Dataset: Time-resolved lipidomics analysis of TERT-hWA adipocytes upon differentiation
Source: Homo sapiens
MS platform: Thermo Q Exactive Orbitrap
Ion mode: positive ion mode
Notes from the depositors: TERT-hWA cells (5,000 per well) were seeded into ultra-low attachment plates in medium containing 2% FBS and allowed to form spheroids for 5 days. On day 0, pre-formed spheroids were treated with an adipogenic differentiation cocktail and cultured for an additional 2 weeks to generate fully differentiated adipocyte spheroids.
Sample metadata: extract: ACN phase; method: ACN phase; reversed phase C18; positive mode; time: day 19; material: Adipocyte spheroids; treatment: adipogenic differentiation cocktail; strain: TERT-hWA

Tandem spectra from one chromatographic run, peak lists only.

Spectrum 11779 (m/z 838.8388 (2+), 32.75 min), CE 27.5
(158.964,12)|(226.952,100)|(294.939,11)|(362.927,51)|(430.915,28)|(498.902,5)|(566.890,3)

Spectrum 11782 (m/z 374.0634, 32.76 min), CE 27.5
(84.088,44)|(97.006,100)|(97.009,50)|(98.985,88)|(102.928,42)|(129.954,40)|(141.045,49)|(174.993,41)|(176.990,47)|(211.191,42)|(221.002,36)|(222.141,34)|(245.284,36)|(308.900,52)|(319.989,56)

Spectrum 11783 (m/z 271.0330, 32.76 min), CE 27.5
(57.071,16)|(66.001,59)|(66.003,26)|(78.889,9)|(95.086,8)|(97.005,17)|(97.009,22)|(122.117,7)|(135.003,100)|(159.021,37)|(254.113,15)|(269.229,7)

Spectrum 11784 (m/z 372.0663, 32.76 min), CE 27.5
(86.080,32)|(88.960,34)|(89.060,34)|(97.008,71)|(98.985,100)|(103.039,38)|(147.065,40)|(174.993,88)|(252.219,39)|(306.224,35)|(307.222,37)|(327.080,55)|(344.200,37)

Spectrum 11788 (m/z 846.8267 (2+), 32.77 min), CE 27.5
(132.340,3)|(149.260,3)|(158.964,34)|(172.088,3)|(174.938,10)|(226.952,100)|(228.983,6)|(234.894,6)|(242.926,57)|(283.309,4)|(294.940,8)|(300.898,4)|(302.892,3)|(310.913,5)|(313.211,4)|(340.360,4)|(362.927,43)|(363.930,4)|(368.884,5)|(370.882,6)|(378.901,14)|(430.915,59)|(431.913,5)|(436.872,6)|(438.869,4)|(446.889,19)|(461.444,4)|(498.903,23)|(514.876,9)|(566.890,13)|(634.877,8)|(658.007,4)|(690.040,4)|(940.353,4)|(1677.842,5)

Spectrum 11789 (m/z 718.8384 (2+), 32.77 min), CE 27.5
(106.951,7)|(158.964,5)|(174.938,8)|(226.952,34)|(242.926,100)|(310.914,5)|(362.927,5)|(378.901,12)|(430.912,2)|(446.890,2)

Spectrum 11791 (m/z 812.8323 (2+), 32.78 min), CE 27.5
(127.261,3)|(151.400,3)|(158.964,24)|(171.000,3)|(174.938,11)|(199.577,3)|(226.952,100)|(242.926,37)|(310.913,4)|(313.656,4)|(346.685,3)|(362.927,30)|(378.901,13)|(382.646,4)|(430.915,47)|(436.186,3)|(446.889,13)|(452.551,4)|(498.903,11)|(566.891,8)|(634.878,6)

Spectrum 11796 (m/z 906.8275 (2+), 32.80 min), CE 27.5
(158.964,11)|(226.952,100)|(294.939,11)|(362.927,56)|(430.915,39)|(498.902,6)|(566.889,5)

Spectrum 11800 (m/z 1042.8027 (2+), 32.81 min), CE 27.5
(158.964,13)|(226.952,100)|(294.939,14)|(362.927,85)|(430.915,90)|(430.945,2)|(498.902,22)|(566.889,14)|(634.876,9)|(702.865,5)|(770.853,3)

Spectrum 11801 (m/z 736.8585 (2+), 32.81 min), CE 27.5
(132.600,2)|(158.964,29)|(169.225,2)|(205.812,2)|(226.952,100)|(247.912,2)|(268.635,2)|(294.939,5)|(362.927,29)|(430.914,30)|(476.180,2)|(498.902,9)|(566.888,3)|(615.267,2)|(925.466,2)

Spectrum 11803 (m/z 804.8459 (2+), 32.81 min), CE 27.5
(158.964,31)|(211.983,2)|(226.952,100)|(229.103,3)|(242.926,2)|(294.939,3)|(362.927,39)|(430.915,41)|(498.903,8)|(566.891,8)|(634.880,3)|(702.863,3)|(1217.317,2)|(1252.517,2)

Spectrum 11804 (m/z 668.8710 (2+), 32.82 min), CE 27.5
(97.006,26)|(97.009,10)|(111.551,3)|(133.308,4)|(136.501,4)|(138.000,4)|(158.895,4)|(158.964,36)|(196.423,4)|(226.952,100)|(228.696,6)|(228.706,7)|(273.902,4)|(294.939,10)|(312.317,4)|(344.944,4)|(362.115,4)|(362.927,28)|(430.915,15)|(467.318,4)|(498.900,7)|(566.890,5)|(660.299,5)|(758.734,4)|(781.358,5)|(933.588,5)|(1074.971,5)

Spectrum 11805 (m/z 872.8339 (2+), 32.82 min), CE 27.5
(133.086,2)|(158.964,31)|(180.429,2)|(197.341,2)|(226.952,100)|(242.926,4)|(249.300,3)|(294.940,6)|(297.893,2)|(301.618,2)|(362.926,42)|(386.878,3)|(430.914,42)|(456.460,2)|(498.901,12)|(566.890,15)|(634.877,7)|(667.878,3)|(702.867,5)|(770.854,3)|(812.005,3)|(896.738,2)|(942.924,2)

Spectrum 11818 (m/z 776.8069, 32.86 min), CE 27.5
(77.913,4)|(90.977,17)|(96.922,5)|(97.008,20)|(158.965,11)|(160.033,4)|(170.875,5)|(170.882,5)|(203.985,5)|(208.954,4)|(226.952,17)|(232.897,7)|(232.908,42)|(281.872,5)|(293.225,4)|(300.896,100)|(368.884,67)|(417.659,5)|(436.872,24)|(546.411,5)|(618.918,5)|(725.342,5)

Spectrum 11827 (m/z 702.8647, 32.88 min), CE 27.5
(90.977,12)|(158.964,16)|(226.952,100)|(294.940,3)|(362.866,3)|(362.927,7)

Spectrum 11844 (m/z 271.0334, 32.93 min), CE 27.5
(50.962,17)|(57.071,19)|(65.071,20)|(73.029,25)|(97.007,53)|(97.009,18)|(110.080,17)|(135.003,100)|(230.766,20)|(241.851,18)

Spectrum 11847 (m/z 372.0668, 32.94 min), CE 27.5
(90.977,84)|(97.007,100)|(98.985,43)|(103.039,42)|(147.117,35)|(290.843,36)

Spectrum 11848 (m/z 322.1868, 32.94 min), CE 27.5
(61.959,30)|(62.999,32)|(68.018,31)|(68.939,30)|(68.965,27)|(72.945,32)|(97.007,100)|(155.110,37)|(180.895,60)|(183.829,33)|(189.044,35)|(201.771,33)|(202.792,40)|(298.358,31)

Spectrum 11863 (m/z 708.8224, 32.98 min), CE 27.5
(52.032,5)|(62.946,5)|(65.990,10)|(65.992,48)|(97.008,20)|(222.059,5)|(228.933,5)|(232.908,42)|(242.926,5)|(259.785,5)|(300.896,100)|(368.820,6)|(368.885,33)|(395.181,5)|(398.860,6)|(436.808,6)|(436.871,13)|(471.570,5)|(487.833,5)

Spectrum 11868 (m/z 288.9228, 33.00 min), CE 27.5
(90.977,100)|(97.008,4)|(220.935,17)

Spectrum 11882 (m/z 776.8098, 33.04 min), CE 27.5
(71.099,7)|(90.978,23)|(97.007,46)|(106.966,6)|(112.905,7)|(199.242,8)|(208.785,7)|(232.898,12)|(232.909,24)|(238.104,7)|(300.896,100)|(368.822,12)|(368.884,66)|(405.072,7)|(436.811,15)|(436.870,16)|(437.967,8)|(454.745,9)|(642.842,9)|(656.818,8)

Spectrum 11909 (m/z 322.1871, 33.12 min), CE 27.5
(68.042,25)|(88.958,30)|(93.888,28)|(97.007,79)|(113.045,32)|(143.840,34)|(157.050,42)|(164.920,37)|(180.895,100)|(187.097,35)|(296.678,30)

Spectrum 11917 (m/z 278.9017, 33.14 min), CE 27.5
(50.005,3)|(57.071,15)|(77.006,2)|(80.949,24)|(87.045,3)|(90.977,6)|(96.997,3)|(97.007,9)|(141.033,3)|(149.024,64)|(158.913,5)|(164.921,100)|(167.034,4)|(180.895,3)|(191.070,7)|(209.081,13)|(219.057,4)

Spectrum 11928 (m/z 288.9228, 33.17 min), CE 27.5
(90.977,100)|(97.006,2)|(97.008,3)|(220.935,17)

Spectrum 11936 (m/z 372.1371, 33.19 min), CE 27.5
(67.071,38)|(76.006,40)|(89.060,44)|(90.977,100)|(93.861,44)|(97.005,50)|(97.008,96)|(98.985,100)|(106.042,37)|(109.097,39)|(162.120,41)|(174.993,62)|(261.020,42)|(327.079,51)

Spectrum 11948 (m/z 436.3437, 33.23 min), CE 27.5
(78.879,3)|(90.977,3)|(97.006,8)|(97.009,6)|(121.027,4)|(149.024,8)|(164.921,69)|(170.911,4)|(171.820,4)|(232.908,100)|(291.038,3)|(300.013,4)|(300.836,8)|(300.896,18)|(304.878,3)|(318.846,11)|(341.862,5)|(360.893,10)|(368.823,40)

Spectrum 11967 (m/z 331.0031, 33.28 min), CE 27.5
(60.962,5)|(80.949,14)|(97.006,16)|(98.985,100)|(121.032,6)|(122.860,6)|(130.145,6)|(139.859,5)|(146.821,5)|(155.985,6)|(159.042,20)|(176.990,13)|(251.205,6)|(301.827,7)|(302.868,25)

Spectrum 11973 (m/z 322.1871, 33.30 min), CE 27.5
(97.007,81)|(137.115,28)|(157.049,30)|(178.154,27)|(180.895,100)|(187.097,45)|(304.082,27)

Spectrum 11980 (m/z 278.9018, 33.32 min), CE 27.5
(52.047,2)|(57.071,9)|(59.050,2)|(64.971,2)|(80.949,34)|(90.977,5)|(97.006,4)|(97.009,5)|(149.024,69)|(158.913,8)|(164.921,100)|(191.071,6)|(209.081,10)

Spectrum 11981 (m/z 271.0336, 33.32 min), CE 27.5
(64.060,34)|(97.008,100)|(135.003,71)|(143.976,31)|(159.021,35)|(159.858,32)|(174.922,28)|(211.126,29)|(226.070,32)|(228.924,83)|(260.894,39)

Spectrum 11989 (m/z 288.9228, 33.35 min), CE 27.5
(90.977,100)|(97.006,2)|(97.009,3)|(220.935,21)

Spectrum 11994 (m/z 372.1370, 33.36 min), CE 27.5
(74.097,21)|(90.977,39)|(97.008,100)|(98.985,65)|(118.987,20)|(119.132,19)|(122.899,24)|(142.874,22)|(174.992,45)|(201.881,20)|(265.246,20)|(275.972,20)|(281.150,22)|(327.078,38)

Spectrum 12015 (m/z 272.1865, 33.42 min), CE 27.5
(59.927,15)|(61.017,17)|(64.993,14)|(72.062,15)|(73.029,28)|(90.977,82)|(97.009,50)|(100.133,14)|(187.217,17)|(195.139,100)|(255.160,30)|(272.187,18)

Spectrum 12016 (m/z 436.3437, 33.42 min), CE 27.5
(71.046,5)|(90.977,12)|(97.006,13)|(97.009,9)|(104.849,5)|(149.024,9)|(164.921,66)|(174.052,6)|(220.936,6)|(232.908,100)|(300.835,14)|(300.897,13)|(318.846,18)|(341.860,6)|(360.893,29)|(368.823,73)|(417.963,6)

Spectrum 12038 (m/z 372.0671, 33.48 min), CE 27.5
(65.994,17)|(65.995,100)|(76.062,7)|(90.977,14)|(97.006,15)|(97.009,19)|(98.985,15)|(129.113,8)|(148.931,8)|(150.890,8)|(164.921,9)|(171.166,7)|(174.992,23)|(270.923,8)|(327.078,17)

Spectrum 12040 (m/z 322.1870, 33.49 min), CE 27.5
(97.008,100)|(157.050,64)|(180.894,65)|(230.942,34)|(256.855,34)

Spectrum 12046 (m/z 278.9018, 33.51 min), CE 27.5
(57.071,19)|(80.949,54)|(90.977,8)|(97.007,9)|(131.108,3)|(149.024,91)|(152.072,3)|(155.124,3)|(158.913,7)|(163.882,3)|(164.165,4)|(164.853,3)|(164.921,100)|(167.035,3)|(167.838,4)|(180.894,7)|(191.071,16)|(198.049,3)|(209.081,17)|(219.057,4)

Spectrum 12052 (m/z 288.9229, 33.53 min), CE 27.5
(90.977,100)|(97.006,2)|(220.935,18)|(280.992,2)

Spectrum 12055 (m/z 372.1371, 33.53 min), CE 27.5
(66.010,45)|(66.012,100)|(90.977,25)|(97.006,27)|(97.009,25)|(98.985,42)|(108.125,11)|(112.988,11)|(164.921,13)|(174.993,26)|(177.207,14)|(183.145,12)|(327.079,44)|(348.999,13)

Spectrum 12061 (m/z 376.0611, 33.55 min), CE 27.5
(50.986,39)|(55.893,35)|(90.977,46)|(97.006,81)|(97.009,41)|(125.167,31)|(125.995,36)|(144.166,39)|(164.093,38)|(164.921,100)|(192.821,40)|(211.101,37)|(211.856,44)|(222.878,38)|(346.912,45)|(362.112,39)
